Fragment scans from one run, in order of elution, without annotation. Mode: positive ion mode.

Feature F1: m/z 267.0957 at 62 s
92.0525  212 | 99.9509  66 | 110.0385  116 | 112.0479  51 | 119.0365  245 | 120.0480  450
137.0495  999 | 166.9444  71

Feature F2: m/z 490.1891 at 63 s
120.0844  186 | 127.0435  230 | 132.0858  339 | 153.0411  85 | 178.0851  121 | 198.0905  84
202.0799  86 | 244.1014  137 | 246.1163  168 | 264.1189  293 | 265.1324  114 | 292.1169  551
293.1189  135 | 310.1261  999

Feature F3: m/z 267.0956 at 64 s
92.0573  188 | 94.0419  41 | 95.0548  45 | 102.0956  48 | 110.0382  47 | 116.9799  51
119.0403  48 | 120.0475  565 | 120.0918  59 | 122.0782  57 | 134.0616  70 | 137.0490  999
144.0497  46

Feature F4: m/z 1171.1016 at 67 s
136.0639  103 | 250.0920  999 | 251.0951  120

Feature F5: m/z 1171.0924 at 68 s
136.0634  114 | 250.0909  999 | 251.0970  119 | 252.0997  51

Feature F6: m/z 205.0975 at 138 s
91.0589  393 | 115.0583  609 | 116.0652  159 | 117.0609  467 | 118.0684  999 | 119.0723  81
130.0673  280 | 131.0729  99 | 132.0834  335 | 142.0672  476 | 143.0750  938 | 144.0811  312
146.0635  268 | 170.0611  77

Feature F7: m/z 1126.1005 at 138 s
188.0702  713 | 189.0765  102 | 205.0974  999 | 206.0981  89 | 922.0224  140

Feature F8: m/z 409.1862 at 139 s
132.0827  100 | 142.0667  54 | 144.0843  101 | 146.0616  377 | 159.0873  52 | 170.0590  65
188.0714  999 | 189.0740  66 | 205.1008  65

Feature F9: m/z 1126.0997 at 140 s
188.0709  785 | 189.0749  92 | 205.0972  999 | 206.1013  179 | 922.0068  123 | 923.0111  43

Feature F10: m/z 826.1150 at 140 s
188.0721  747 | 189.0733  81 | 205.0961  436 | 206.0993  54 | 432.1764  41 | 622.0288  999
623.0311  235

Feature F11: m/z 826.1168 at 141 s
188.0706  431 | 189.0784  94 | 205.0980  267 | 622.0283  999 | 623.0292  136

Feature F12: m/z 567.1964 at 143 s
85.0935  46 | 97.0317  41 | 130.0120  44 | 180.0869  140 | 188.0699  66 | 194.1077  67
313.1402  999 | 314.1375  136 | 331.1466  53

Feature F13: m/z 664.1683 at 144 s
177.0332  183 | 184.0985  115 | 231.0422  113 | 259.1112  172 | 261.1247  124 | 293.0966  431
437.1497  999 | 438.1549  187 | 439.1485  105 | 491.1594  81 | 548.1810  105 | 566.1913  815
567.1945  181 | 568.1932  109

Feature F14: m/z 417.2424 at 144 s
86.1017  574 | 102.0586  136 | 112.0915  123 | 115.0886  133 | 116.0770  280 | 138.0929  98
156.1160  309 | 158.0947  496 | 173.1273  192 | 175.1205  999 | 197.1284  352 | 225.1198  240
271.1791  297 | 417.2430  794

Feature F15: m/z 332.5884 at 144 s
84.0501  369 | 130.0525  778 | 142.0896  316 | 159.0607  183 | 177.0288  361 | 184.0994  350
213.0751  224 | 227.1363  239 | 243.0432  325 | 259.1085  291 | 261.1252  999 | 291.0838  269
292.0862  626 | 293.0931  345

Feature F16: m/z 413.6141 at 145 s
86.1003  434 | 129.1054  330 | 130.0522  535 | 136.0684  346 | 158.0944  308 | 175.1198  999
208.0610  601 | 238.0655  344 | 256.0787  393 | 261.1276  582 | 271.1775  485 | 291.0887  327
334.1202  382 | 399.2276  311

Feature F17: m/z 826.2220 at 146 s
188.0738  441 | 238.0668  283 | 259.1063  275 | 274.0924  338 | 437.1447  328 | 503.1617  999
535.1270  995 | 536.1350  223 | 622.0261  792 | 664.1668  191 | 742.1814  253 | 772.1990  483
808.2238  302 | 826.2271  209

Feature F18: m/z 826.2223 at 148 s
188.0724  481 | 238.0713  409 | 256.0822  291 | 274.0897  428 | 357.0848  357 | 437.1525  590
503.1642  999 | 504.1733  214 | 535.1294  994 | 536.1288  317 | 622.0327  608 | 728.2446  210
772.1959  623 | 808.2103  559

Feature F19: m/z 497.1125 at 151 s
130.0557  89 | 136.0649  999 | 137.0697  70 | 177.0313  72 | 231.0444  68 | 259.1118  73
293.0956  118 | 335.0819  49 | 339.0957  43 | 341.0858  74 | 348.0758  201 | 428.0375  266
429.0459  43 | 437.1521  237

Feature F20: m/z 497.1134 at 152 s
130.0539  60 | 136.0642  999 | 137.0663  46 | 159.0608  42 | 177.0341  120 | 261.1283  42
293.0952  59 | 335.0853  47 | 341.0894  43 | 348.0676  256 | 428.0342  122 | 437.1482  153

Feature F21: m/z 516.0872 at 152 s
105.0687  51 | 134.0458  57 | 136.0639  999 | 137.0645  99 | 147.0800  75 | 185.0924  86
230.0829  53 | 250.0916  121 | 343.1826  51 | 389.6631  57 | 413.1718  65 | 430.0064  61
447.0324  63 | 502.0768  112

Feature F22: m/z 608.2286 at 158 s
140.0703  283 | 166.0740  291 | 178.0734  167 | 180.0891  194 | 182.0821  310 | 299.1241  999
305.1108  351 | 317.1326  546 | 407.1358  187 | 425.1538  270 | 456.1623  576 | 457.1662  169
484.1527  166 | 572.2011  171

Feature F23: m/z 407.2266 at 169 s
84.0840  110 | 103.0581  82 | 110.0711  63 | 120.0839  999 | 121.0871  171 | 129.1045  236
130.0887  351 | 147.1154  358 | 157.1090  79 | 186.0806  71 | 209.0891  64 | 238.1172  73
243.1133  116 | 294.1813  82

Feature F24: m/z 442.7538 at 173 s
110.0761  126 | 115.0930  97 | 116.0753  103 | 136.0753  101 | 171.1104  69 | 178.0728  999
179.0619  112 | 185.0913  99 | 195.1135  100 | 220.1116  69 | 227.1073  168 | 297.1109  227
347.1619  92 | 442.7520  134

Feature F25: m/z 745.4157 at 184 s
110.0732  128 | 130.0503  80 | 138.0616  60 | 242.1190  66 | 359.1657  59 | 382.2073  91
399.2029  60 | 399.2346  90 | 428.1815  58 | 481.2775  69 | 555.3477  60 | 574.1754  65
722.4078  64 | 745.4175  999

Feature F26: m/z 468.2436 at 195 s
84.0856  140 | 86.1010  239 | 102.0585  147 | 110.0755  131 | 120.0822  235 | 129.1029  420
217.0843  156 | 226.1147  335 | 226.1539  357 | 314.1293  182 | 323.1778  153 | 331.1620  999
332.1694  168 | 341.1790  184

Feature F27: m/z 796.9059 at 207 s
129.1054  100 | 147.0774  112 | 204.0950  98 | 244.1261  115 | 274.0893  107 | 388.1393  114
389.1590  134 | 459.1802  190 | 502.7520  94 | 505.2818  189 | 700.3574  192 | 723.6644  111
793.3609  128 | 796.9088  999

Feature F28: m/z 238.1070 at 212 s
91.0600  83 | 93.0746  41 | 102.0488  49 | 103.0580  768 | 104.0647  101 | 118.0744  61
120.0838  999 | 121.0865  187 | 152.9674  44

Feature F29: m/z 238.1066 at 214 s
77.0468  97 | 91.0594  82 | 93.0753  85 | 94.0780  60 | 103.0584  948 | 104.0666  69
117.0570  51 | 120.0842  999 | 121.0876  280 | 130.0688  105

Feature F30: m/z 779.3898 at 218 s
136.0804  105 | 148.0637  69 | 186.0677  70 | 197.1315  77 | 233.1271  93 | 284.1600  71
285.1367  78 | 285.1673  139 | 637.8633  68 | 665.3364  112 | 667.3250  71 | 762.3820  150
763.3650  105 | 779.3933  999

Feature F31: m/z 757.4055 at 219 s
185.0931  187 | 185.1637  79 | 213.1615  48 | 243.1320  59 | 244.0909  61 | 256.1649  187
257.1725  54 | 262.1042  70 | 284.1589  999 | 285.1634  123 | 375.1842  77 | 383.2280  453
384.2323  87 | 496.3207  76

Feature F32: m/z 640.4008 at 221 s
84.0857  165 | 110.0751  277 | 129.1055  999 | 155.0820  125 | 159.0759  132 | 169.1362  539
185.0949  127 | 186.1241  728 | 187.1252  140 | 197.1283  524 | 217.1407  143 | 225.1248  140
342.2346  349 | 396.2269  137

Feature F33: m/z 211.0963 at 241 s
77.0443  136 | 105.0055  47 | 105.0361  999 | 106.0399  124 | 116.9906  53 | 149.0621  204
150.0590  54

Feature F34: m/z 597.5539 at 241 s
120.0817  171 | 129.1046  252 | 181.0960  69 | 197.1266  65 | 199.1058  133 | 203.1217  76
221.1278  999 | 222.1303  147 | 226.1165  150 | 226.1574  196 | 249.1243  256 | 277.1258  110
314.1371  101 | 331.1628  163

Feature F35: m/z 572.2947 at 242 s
86.1024  193 | 110.0753  157 | 120.0831  999 | 129.1036  509 | 217.1345  225 | 226.1177  192
244.1229  185 | 245.1259  269 | 246.1295  191 | 297.1947  168 | 314.1386  215 | 325.1838  235
331.1537  400 | 569.3658  232

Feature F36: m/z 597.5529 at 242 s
101.0754  108 | 120.0829  180 | 129.1037  160 | 130.1050  83 | 171.1136  182 | 176.1066  75
221.1286  999 | 222.1320  317 | 226.1576  179 | 244.1268  75 | 249.1232  260 | 277.1197  78
331.1651  205 | 574.2864  83

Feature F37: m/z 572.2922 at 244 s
120.0837  999 | 121.0887  126 | 129.1069  337 | 195.1122  103 | 199.1121  109 | 201.1252  116
226.1192  247 | 226.1552  276 | 245.1303  126 | 276.1679  131 | 314.1312  134 | 325.1896  100
328.1590  102 | 331.1609  312

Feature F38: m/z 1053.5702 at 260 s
234.1065  74 | 243.0830  68 | 365.2180  69 | 480.2733  101 | 481.2766  155 | 498.3077  70
502.2560  94 | 517.2909  80 | 538.2802  999 | 539.2775  296 | 540.2756  156 | 541.2885  78
922.0109  88 | 1035.2732  71

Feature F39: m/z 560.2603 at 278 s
109.1041  46 | 135.0111  49 | 136.0708  41 | 285.1821  74 | 341.2486  52 | 398.2307  312
399.2292  75 | 415.2715  49 | 426.2367  45 | 428.2772  47 | 525.2357  43 | 558.2457  116
558.3396  280 | 560.2618  999

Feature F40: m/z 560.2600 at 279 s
93.0755  42 | 165.0937  49 | 285.1884  51 | 307.2005  61 | 395.2576  39 | 398.2299  199
399.2271  84 | 428.2799  50 | 523.2653  41 | 540.2874  41 | 540.3280  68 | 558.2363  63
558.3441  159 | 560.2621  999

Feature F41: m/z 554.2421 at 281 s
148.0055  325 | 150.0076  54 | 183.1186  60 | 359.2301  52 | 395.2549  186 | 413.2663  189
484.2469  226 | 485.2524  106 | 502.2536  223 | 520.2651  142 | 536.2408  254 | 537.2408  48
538.2750  98 | 554.2418  999

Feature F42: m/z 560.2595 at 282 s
148.0112  32 | 151.0125  30 | 165.0330  30 | 244.0178  30 | 245.0682  38 | 264.1341  35
267.0565  33 | 285.1596  33 | 335.2340  33 | 337.2418  47 | 554.2499  46 | 558.2379  105
558.3315  37 | 560.2602  999

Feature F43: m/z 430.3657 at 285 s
95.0901  39 | 107.0867  32 | 123.1247  29 | 127.0800  29 | 185.0535  29 | 196.1749  29
208.2086  57 | 220.1670  34 | 226.2153  51 | 260.2043  75 | 347.7872  34 | 412.3610  72
413.3206  35 | 430.3677  999

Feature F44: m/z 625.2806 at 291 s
162.0536  92 | 193.0683  68 | 196.0446  72 | 208.0615  459 | 226.0682  85 | 331.9505  64
393.9680  152 | 415.9769  71 | 455.9867  89 | 477.9849  140 | 540.0068  250 | 558.0091  83
622.0247  999 | 623.0353  450

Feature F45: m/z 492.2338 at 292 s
85.0167  103 | 105.0045  445 | 113.0095  160 | 116.0200  254 | 129.0700  181 | 130.0351  628
144.0130  509 | 148.0449  999 | 158.0280  121 | 162.0227  109 | 216.0329  779 | 234.0425  251
260.1672  368 | 417.2057  176

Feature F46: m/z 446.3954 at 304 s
110.1026  81 | 159.1124  41 | 187.1471  84 | 188.1521  56 | 222.2206  76 | 260.2051  86
261.2253  60 | 262.2163  146 | 263.2114  57 | 274.2144  51 | 426.3712  41 | 428.3924  122
444.3782  343 | 446.3954  999

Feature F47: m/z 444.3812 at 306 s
109.0340  46 | 123.1227  50 | 138.0707  51 | 145.1035  115 | 171.1193  92 | 201.1717  56
212.1506  57 | 220.1819  64 | 222.2195  80 | 242.1896  66 | 243.1931  56 | 260.2077  132
426.3761  72 | 444.3812  999

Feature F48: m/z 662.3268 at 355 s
95.0566  95 | 122.0632  112 | 129.0740  92 | 140.0731  198 | 152.0733  371 | 188.0930  999
206.1025  193 | 220.0355  145 | 294.0774  159 | 359.2570  828 | 360.2646  201 | 560.2742  100
578.2858  393 | 626.2999  141

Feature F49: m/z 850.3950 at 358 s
86.1019  41 | 136.0811  54 | 220.0396  132 | 268.0531  78 | 385.2781  385 | 386.2773  101
437.1421  62 | 437.1914  999 | 438.1929  210 | 439.2005  75 | 490.2895  82 | 604.2927  52

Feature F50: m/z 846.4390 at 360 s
119.0889  950 | 120.0875  71 | 135.0842  235 | 147.0675  101 | 281.1379  312 | 282.1338  42
415.2084  634 | 416.2134  229 | 417.2159  72 | 437.1923  999

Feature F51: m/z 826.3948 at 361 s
84.0501  127 | 152.0747  393 | 170.0845  150 | 220.0378  279 | 361.2695  807 | 362.2686  217
437.1895  251 | 502.2947  297 | 562.2878  224 | 580.3012  999 | 581.3053  346 | 610.3064  150
628.3207  239 | 790.3732  148

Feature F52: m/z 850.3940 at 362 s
140.0721  145 | 152.0727  362 | 188.0908  209 | 220.0366  245 | 350.1413  155 | 385.2717  859
386.2726  173 | 437.1915  999 | 438.1925  171 | 586.2922  248 | 604.3002  780 | 605.3029  619
634.3066  205 | 814.3701  115

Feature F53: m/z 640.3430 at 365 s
95.0896  46 | 109.1021  65 | 123.1189  51 | 179.0705  49 | 188.0898  142 | 220.0396  146
225.8859  48 | 263.2364  49 | 268.0566  58 | 286.0701  82 | 304.0807  102 | 337.2707  999
338.2748  317 | 361.2693  70

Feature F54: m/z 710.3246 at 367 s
192.0619  85 | 214.0721  90 | 228.0811  169 | 232.0773  79 | 272.0280  127 | 290.0366  515
291.0432  158 | 326.0613  999 | 361.2752  261 | 385.2690  123 | 505.2306  299 | 540.2943  110
588.2563  127 | 710.3171  97

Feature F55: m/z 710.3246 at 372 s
166.0512  244 | 206.0190  91 | 214.0699  188 | 228.0836  201 | 290.0357  119 | 308.0511  129
326.0612  123 | 361.2684  193 | 487.2195  225 | 505.2289  999 | 506.2329  197 | 674.3061  130
675.3048  88 | 710.3264  291

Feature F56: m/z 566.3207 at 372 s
93.0751  84 | 104.1096  336 | 105.1181  83 | 125.0023  112 | 131.0699  66 | 146.9819  126
184.0753  999 | 185.0735  238 | 199.0325  70 | 359.2590  67 | 385.2752  67 | 405.0853  69
505.2229  209 | 506.2381  67

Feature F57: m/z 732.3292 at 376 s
104.1168  87 | 138.0592  62 | 152.0781  71 | 166.0482  234 | 184.0752  999 | 196.0591  252
214.0703  290 | 232.0775  99 | 286.9867  62 | 385.2720  129 | 386.2740  118 | 482.2403  63
483.2409  69 | 483.2646  82

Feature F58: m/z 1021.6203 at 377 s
184.0737  782 | 185.0778  60 | 520.3371  999 | 521.3405  287 | 522.3493  47 | 542.3216  47

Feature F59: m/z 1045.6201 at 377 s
184.0744  999 | 185.0752  95 | 520.3372  980 | 521.3377  299 | 522.3400  71 | 542.3192  134
543.3204  54 | 544.3379  241 | 545.3450  99

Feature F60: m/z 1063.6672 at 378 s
184.0749  999 | 185.0785  72 | 520.3373  711 | 521.3419  268 | 542.3187  113 | 544.3367  688
545.3391  198 | 546.3456  45 | 566.3180  76 | 568.3351  47 | 1063.6671  372

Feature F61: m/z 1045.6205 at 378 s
184.0737  999 | 185.0746  47 | 520.3342  164 | 521.3374  60 | 544.3374  456 | 545.3416  145
566.3178  163 | 568.3394  771 | 569.3399  208 | 590.3135  45

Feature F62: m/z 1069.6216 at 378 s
184.0735  999 | 185.0765  111 | 361.2740  57 | 385.2757  58 | 520.3400  172 | 521.3480  97
542.3251  56 | 544.3356  538 | 545.3403  270 | 566.3148  71 | 568.3353  452 | 569.3407  203
570.3476  59 | 590.3196  196

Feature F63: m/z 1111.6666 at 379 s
184.0739  999 | 531.2525  61 | 542.3204  196 | 544.3371  843 | 545.3405  243 | 566.3195  305
567.3180  144 | 568.3364  824 | 569.3394  233 | 570.3478  65 | 590.3217  295 | 591.3308  96
1109.6544  83 | 1111.6653  263

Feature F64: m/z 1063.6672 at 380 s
104.1126  98 | 184.0739  999 | 185.0763  60 | 507.2390  66 | 520.3380  608 | 521.3444  127
522.3489  58 | 542.3219  355 | 544.3358  591 | 545.3436  195 | 566.3183  352 | 568.3317  156
590.3140  215 | 1063.6704  111

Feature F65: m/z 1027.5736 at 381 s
361.2719  140 | 385.2692  184 | 386.2725  55 | 484.2808  84 | 502.2901  651 | 503.2940  203
508.2780  120 | 520.3376  157 | 521.3384  157 | 522.3450  93 | 524.2746  90 | 526.2907  999
527.2937  305 | 528.2952  75

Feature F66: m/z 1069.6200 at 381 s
104.1106  174 | 184.0744  443 | 502.2915  191 | 520.3370  999 | 521.3399  481 | 522.3432  153
526.2870  252 | 542.3182  773 | 543.3211  205 | 544.3367  965 | 545.3395  375 | 566.3189  95
568.3360  915 | 569.3365  268

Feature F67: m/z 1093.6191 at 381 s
104.1103  83 | 184.0744  218 | 520.3375  747 | 521.3426  286 | 522.3422  105 | 526.2888  149
542.3162  54 | 544.3300  92 | 545.3427  45 | 566.3141  64 | 568.3361  999 | 569.3403  494
570.3412  94 | 1089.6736  72

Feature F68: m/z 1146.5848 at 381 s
184.0726  119 | 385.2697  235 | 386.2766  172 | 508.2812  82 | 509.2807  82 | 520.3361  843
521.3400  277 | 522.3386  99 | 524.2667  131 | 526.2896  999 | 527.2915  316 | 528.2869  117
544.3391  136 | 616.3486  100

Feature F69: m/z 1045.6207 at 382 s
104.1111  71 | 184.0738  71 | 520.3373  999 | 521.3412  416 | 522.3451  142 | 542.3218  53
544.3384  727 | 545.3417  258 | 568.3398  65 | 1041.6771  62

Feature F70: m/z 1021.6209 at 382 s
184.0744  59 | 520.3385  999 | 521.3405  299 | 522.3419  57 | 544.3376  119

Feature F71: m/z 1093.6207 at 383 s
104.1110  105 | 184.0744  140 | 520.3394  312 | 521.3402  238 | 522.3440  113 | 544.3375  500
545.3414  423 | 546.3440  176 | 568.3378  999 | 569.3405  452 | 570.3434  158 | 1088.6797  124
1089.6791  206 | 1090.6823  111

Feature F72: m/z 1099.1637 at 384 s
104.1138  199 | 520.3367  438 | 526.2921  176 | 542.3272  313 | 544.3408  889 | 545.3389  366
566.3235  531 | 567.3322  275 | 568.3363  999 | 569.3409  765 | 570.3401  435 | 571.3434  139
590.3190  640 | 1087.6628  127

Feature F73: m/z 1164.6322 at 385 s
104.1136  164 | 184.0757  83 | 361.2729  67 | 520.3391  146 | 542.3183  428 | 543.3182  111
544.3374  999 | 545.3394  338 | 546.2874  125 | 547.2715  101 | 566.3187  130 | 568.3340  155
590.3246  89 | 591.3292  53

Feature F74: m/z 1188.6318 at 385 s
104.1112  104 | 520.3377  112 | 542.3157  121 | 544.3418  155 | 545.3412  75 | 550.3340  53
566.3173  542 | 567.3231  121 | 568.2634  108 | 568.3384  999 | 569.3423  376 | 570.2718  58
570.3464  102 | 590.3195  122

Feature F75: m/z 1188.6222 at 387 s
104.1108  128 | 184.0738  105 | 518.3173  220 | 520.3394  176 | 521.3353  99 | 542.3256  121
544.3364  162 | 566.3179  518 | 567.3270  136 | 568.3392  999 | 569.3376  292 | 570.3531  97
590.3213  190 | 642.3480  93

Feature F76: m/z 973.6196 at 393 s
104.1090  169 | 173.0878  46 | 184.0753  107 | 185.0800  68 | 295.1537  49 | 454.2891  50
459.2673  156 | 476.2738  58 | 496.3401  235 | 518.3196  999 | 519.3219  150 | 520.3377  327
521.3376  197 | 590.3154  61

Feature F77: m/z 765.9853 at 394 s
104.1105  333 | 184.0734  57 | 459.2414  119 | 460.2544  45 | 496.3351  127 | 518.3181  999
519.3176  245 | 520.3185  55

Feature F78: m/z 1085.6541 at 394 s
104.1131  170 | 184.0717  91 | 459.2413  108 | 478.3294  77 | 496.3388  442 | 497.3206  70
518.3196  999 | 519.3193  186 | 520.3252  68 | 521.3446  72 | 546.3573  70 | 590.3298  286
591.3205  92 | 1014.6429  68

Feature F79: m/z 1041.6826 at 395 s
104.1107  120 | 184.0742  100 | 496.3356  999 | 497.3387  267 | 518.3176  123 | 544.3373  98
546.3511  704 | 547.3542  212 | 548.3543  43 | 1039.6653  43 | 1041.6868  364

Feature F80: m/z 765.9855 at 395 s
104.1112  176 | 184.0748  47 | 459.2447  89 | 496.3340  47 | 518.3166  999 | 519.3209  271
520.3251  108

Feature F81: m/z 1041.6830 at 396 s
104.1109  143 | 184.0742  107 | 496.3366  999 | 497.3410  275 | 498.3472  55 | 518.3187  270
519.3170  67 | 544.3353  172 | 545.3416  60 | 546.3528  626 | 547.3575  159 | 568.3384  46
1039.6735  75 | 1041.6881  260

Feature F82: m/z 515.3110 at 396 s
104.1117  293 | 146.9842  50 | 313.2708  75 | 459.2455  999 | 460.2509  55

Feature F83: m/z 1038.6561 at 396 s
104.1126  68 | 496.2932  56 | 496.3362  999 | 497.3393  189 | 518.3188  610 | 519.3243  109
520.3358  75 | 544.3353  138 | 546.3507  259 | 568.3397  77 | 599.4536  40 | 1013.6729  50
1014.6530  49 | 1038.6422  106

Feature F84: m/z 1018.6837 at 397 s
104.1113  141 | 184.0743  778 | 496.3366  999 | 497.3421  366 | 518.3231  356 | 519.3228  216
520.3327  191 | 521.3461  53 | 522.3515  744 | 523.3567  218 | 544.3359  65 | 1014.6738  48
1015.6563  63 | 1018.6912  145

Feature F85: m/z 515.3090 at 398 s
104.1114  406 | 146.9836  110 | 313.2722  62 | 459.2459  999 | 460.2451  52

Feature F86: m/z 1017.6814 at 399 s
104.1108  349 | 184.0723  961 | 459.2415  124 | 496.3393  941 | 497.3438  363 | 518.3195  999
519.3206  324 | 520.3318  184 | 521.3304  112 | 522.3542  730 | 523.3561  303 | 544.3499  110
1015.6674  102 | 1017.6907  280

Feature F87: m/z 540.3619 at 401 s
86.1019  92 | 104.1117  287 | 125.0043  57 | 146.9836  160 | 184.0734  999 | 185.0763  55
337.2682  54 | 339.2878  112 | 439.2134  41 | 483.2495  288

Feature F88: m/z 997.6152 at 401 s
104.1105  208 | 184.0768  310 | 346.1998  76 | 459.2522  83 | 496.3436  345 | 518.3184  999
519.3218  490 | 520.3349  371 | 521.3417  154 | 522.3591  478 | 523.3517  174 | 544.3412  185
545.3448  121 | 592.3470  77

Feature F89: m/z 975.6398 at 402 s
104.1132  250 | 105.1159  85 | 184.0739  208 | 339.2878  63 | 480.2968  67 | 496.3387  999
497.3416  294 | 498.3481  84 | 502.2961  56 | 518.3135  162 | 522.3586  137 | 544.3485  82
545.3376  110 | 546.3347  68

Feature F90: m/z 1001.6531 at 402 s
104.1105  95 | 184.0721  105 | 496.3314  57 | 518.3173  101 | 520.3272  79 | 521.3382  52
522.3537  999 | 523.3574  248 | 524.3582  45 | 544.3279  121

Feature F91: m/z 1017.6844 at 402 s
104.1099  511 | 184.0725  258 | 496.3354  720 | 497.3374  252 | 498.3439  130 | 518.2812  58
518.3231  156 | 519.3257  92 | 520.3558  57 | 522.3552  999 | 523.3607  375 | 544.3464  213
566.3287  65 | 1017.6855  316

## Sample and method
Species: Mus musculus
Mass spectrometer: maXis 4G
Preparation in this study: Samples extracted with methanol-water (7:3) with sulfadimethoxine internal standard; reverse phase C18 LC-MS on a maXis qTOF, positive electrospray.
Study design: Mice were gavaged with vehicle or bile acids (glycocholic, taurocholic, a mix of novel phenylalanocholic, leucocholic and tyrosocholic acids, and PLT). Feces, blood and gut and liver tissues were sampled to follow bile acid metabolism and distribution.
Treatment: PLT bile acid gavage
Material: liver
Extract: methanol-water (7:3)
Data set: Bile acids gavage experiment
Tags: bile acids, mice
Repository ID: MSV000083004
